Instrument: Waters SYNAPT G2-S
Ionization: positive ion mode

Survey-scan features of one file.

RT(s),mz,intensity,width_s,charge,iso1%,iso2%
893,288.083,5.4e2,21,-,-,-
893,343.009,4.1e2,61,-,-,-
893,240.228,3.4e2,19,-,-,-
893,310.196,3.2e2,14,-,-,-
893,363.368,3.2e2,10,-,-,-
893,637.295,3.0e2,27,-,-,-
893,356.367,2.6e2,13,-,-,-
893,403.094,2.5e2,11,-,-,-
893,187.123,2.4e2,13,-,-,-
893,327.375,2.2e2,33,-,-,-
894,338.336,3.6e2,16,-,-,-
894,357.007,3.5e2,13,-,-,-
894,810.730,2.9e2,9,-,-,-
894,346.341,2.3e2,16,-,-,-
894,429.232,2.3e2,30,-,-,-
895,652.560,4.4e2,29,-,-,-
895,848.764,3.5e2,18,-,-,-
895,836.745,3.2e2,10,-,-,-
895,725.503,2.5e2,6,-,-,-
896,780.137,4.8e2,64,-,-,-
896,182.189,3.1e2,8,-,-,-
896,618.339,2.4e2,51,-,-,-
896,637.459,2.3e2,56,-,-,-
897,488.501,4.4e2,8,-,-,-
897,571.595,3.7e2,7,-,-,-
897,824.750,2.8e2,6,-,-,-
897,237.074,2.7e2,9,-,-,-
897,209.008,2.5e2,25,-,-,-
897,173.077,2.5e2,9,-,-,-
897,766.511,2.4e2,32,-,-,-
898,578.650,5.2e2,20,-,-,-
898,133.062,5.2e2,14,-,-,-
898,831.671,5.1e2,13,-,-,-
898,278.098,4.8e2,14,-,-,-
898,792.669,4.6e2,10,-,-,-
898,705.604,4.5e2,18,1,59,-
898,395.162,2.6e2,33,-,-,-
898,651.137,2.6e2,40,-,-,-
898,809.733,2.6e2,7,-,-,-
898,346.065,2.4e2,36,-,-,-
899,294.070,5.5e2,10,-,-,-
899,416.034,3.9e2,11,-,-,-
899,217.101,3.4e2,31,-,-,-
899,663.445,2.8e2,26,-,-,-
900,708.581,3.1e2,38,-,-,-
900,837.758,3.0e2,16,-,-,-
900,703.522,2.9e2,18,-,-,-
900,415.149,2.8e2,4,-,-,-
900,354.280,2.6e2,27,-,-,-
900,265.015,2.6e2,22,-,-,-
901,530.520,4.8e2,36,-,-,-
901,127.073,4.1e2,30,-,-,-
901,224.088,3.0e2,46,-,-,-
901,346.126,3.0e2,39,-,-,-
901,843.677,2.8e2,10,-,-,-
901,725.508,2.6e2,49,-,-,-
901,603.522,2.6e2,16,-,-,-
901,152.068,2.4e2,17,-,-,-
901,280.093,2.4e2,20,-,-,-
901,361.067,2.2e2,9,-,-,-
901,687.558,2.1e2,11,-,-,-
902,781.135,4.4e2,27,-,-,-
902,802.233,2.7e2,24,-,-,-
902,727.556,2.4e2,10,-,-,-
902,181.131,2.4e2,7,-,-,-
903,418.236,3.2e2,38,-,-,-
903,408.356,3.0e2,10,-,-,-
903,829.711,2.1e2,5,-,-,-
905,212.234,4.5e2,11,-,-,-
905,392.243,4.4e2,13,-,-,-
905,332.349,2.8e2,9,-,-,-
905,778.646,2.5e2,27,-,-,-
905,829.661,2.3e2,13,-,-,-
906,155.068,2.9e2,57,-,-,-
906,793.668,2.7e2,6,-,-,-
907,702.524,2.4e2,39,-,-,-
907,305.038,2.3e2,9,-,-,-
907,360.081,2.2e2,31,-,-,-
907,345.149,2.1e2,11,-,-,-
908,764.634,4.2e2,20,-,-,-
908,282.092,3.7e2,8,-,-,-
908,703.532,3.1e2,12,-,-,-
908,822.741,2.3e2,36,-,-,-
909,130.157,4.7e2,7,-,-,-
909,208.094,3.4e2,35,-,-,-
909,395.159,2.3e2,8,-,-,-
909,280.114,2.2e2,27,-,-,-
909,474.995,2.1e2,54,-,-,-
910,631.103,3.1e2,18,-,-,-
910,781.131,3.0e2,17,1,48,-
910,180.100,2.9e2,33,-,-,-
910,708.591,2.6e2,12,-,-,-
910,749.538,2.5e2,5,-,-,-
911,304.057,4.6e2,34,-,-,-
911,446.129,2.9e2,17,-,-,-
911,746.553,2.8e2,30,-,-,-
911,318.071,2.3e2,18,-,-,-
912,266.115,4.3e2,38,-,-,-
912,333.051,3.5e2,12,-,-,-
912,302.100,3.0e2,14,-,-,-
913,681.483,2.7e2,32,-,-,-
913,614.473,2.5e2,24,-,-,-
914,240.228,3.7e2,14,-,-,-
914,528.500,3.2e2,7,-,-,-
914,593.432,3.1e2,27,-,-,-
914,690.184,2.9e2,14,-,-,-
914,601.426,2.9e2,8,-,-,-
915,738.612,3.2e2,22,-,-,-
915,473.128,2.3e2,9,-,-,-
915,210.182,2.2e2,11,-,-,-
915,165.111,2.2e2,21,-,-,-
916,779.135,4.3e2,12,-,-,-
916,615.170,3.5e2,81,-,-,-
916,542.560,2.7e2,14,-,-,-
916,230.136,2.6e2,23,-,-,-
916,393.241,2.5e2,14,-,-,-
916,139.121,2.2e2,7,-,-,-
917,603.522,2.5e2,9,-,-,-
918,764.204,4.4e2,8,-,-,-
918,764.634,3.5e2,15,-,-,-
918,171.145,3.0e2,11,-,-,-
918,747.526,2.6e2,11,-,-,-
919,707.120,3.8e2,23,-,-,-
919,223.060,3.0e2,21,-,-,-
919,663.446,2.4e2,12,-,-,-
919,752.626,2.1e2,26,-,-,-
921,763.213,5.4e2,6,-,-,-
921,185.078,3.8e2,16,-,-,-
921,324.983,3.2e2,10,-,-,-
921,512.406,3.0e2,14,-,-,-
921,272.090,2.6e2,8,-,-,-
921,440.170,2.3e2,30,-,-,-
921,376.096,2.2e2,10,-,-,-
922,374.373,2.7e2,16,-,-,-
922,615.444,2.6e2,29,-,-,-
922,570.579,2.5e2,9,-,-,-
922,346.068,2.3e2,8,-,-,-
922,526.423,2.3e2,9,-,-,-
923,335.336,4.6e2,15,-,-,-
923,539.154,4.4e2,15,-,-,-
923,346.305,2.4e2,59,-,-,-
923,824.761,2.2e2,13,-,-,-
924,288.084,4.8e2,8,-,-,-
924,395.162,3.0e2,11,-,-,-
924,760.572,2.6e2,13,-,-,-
926,338.160,3.2e2,9,-,-,-
926,242.281,2.7e2,30,-,-,-
926,664.447,2.7e2,46,-,-,-
926,365.105,2.3e2,19,-,-,-
926,363.306,2.3e2,48,-,-,-
926,815.592,2.2e2,7,-,-,-
926,136.060,2.2e2,28,-,-,-
927,210.071,2.2e2,16,-,-,-
927,190.142,2.1e2,11,-,-,-
928,209.170,3.5e2,51,-,-,-
928,689.479,2.8e2,10,-,-,-
928,571.420,2.4e2,15,-,-,-
929,366.404,4.8e2,54,-,-,-
929,283.045,4.2e2,64,-,-,-
929,800.583,3.1e2,17,1,44,-
929,693.597,3.0e2,19,-,-,-
929,376.356,2.9e2,4,-,-,-
929,144.099,2.9e2,22,-,-,-
929,180.097,2.5e2,10,-,-,-
929,280.094,2.3e2,5,-,-,-
929,332.917,2.2e2,9,-,-,-
930,127.074,3.8e2,7,-,-,-
930,209.161,3.4e2,9,-,-,-
930,539.159,2.9e2,10,-,-,-
930,111.090,2.3e2,37,-,-,-
931,519.130,4.7e2,6,-,-,-
931,577.118,2.9e2,7,-,-,-
931,401.111,2.3e2,6,-,-,-
931,786.604,2.2e2,7,-,-,-
932,689.179,5.0e2,11,1,67,-
932,681.556,4.6e2,9,-,-,-
933,688.179,5.2e2,11,-,-,-
933,395.161,2.5e2,9,-,-,-
933,523.592,2.4e2,11,-,-,-
934,297.042,5.0e2,6,-,-,-
935,500.474,3.9e2,22,-,-,-
935,473.128,2.6e2,34,-,-,-
935,431.081,2.5e2,25,-,-,-
935,338.157,2.3e2,32,-,-,-
937,542.556,3.5e2,11,-,-,-
937,403.099,3.2e2,24,-,-,-
937,291.991,2.9e2,34,-,-,-
937,778.646,2.5e2,15,-,-,-
937,430.153,2.3e2,8,-,-,-
938,335.337,4.8e2,28,-,-,-
938,283.084,3.9e2,55,-,-,-
938,703.528,3.8e2,17,-,-,-
938,310.197,2.6e2,36,-,-,-
938,152.069,2.5e2,26,-,-,-
938,367.408,2.4e2,12,-,-,-
938,526.423,2.4e2,13,-,-,-
938,765.510,2.4e2,24,-,-,-
938,332.939,2.1e2,24,-,-,-
939,418.238,4.8e2,35,-,-,-
939,368.419,3.5e2,7,-,-,-
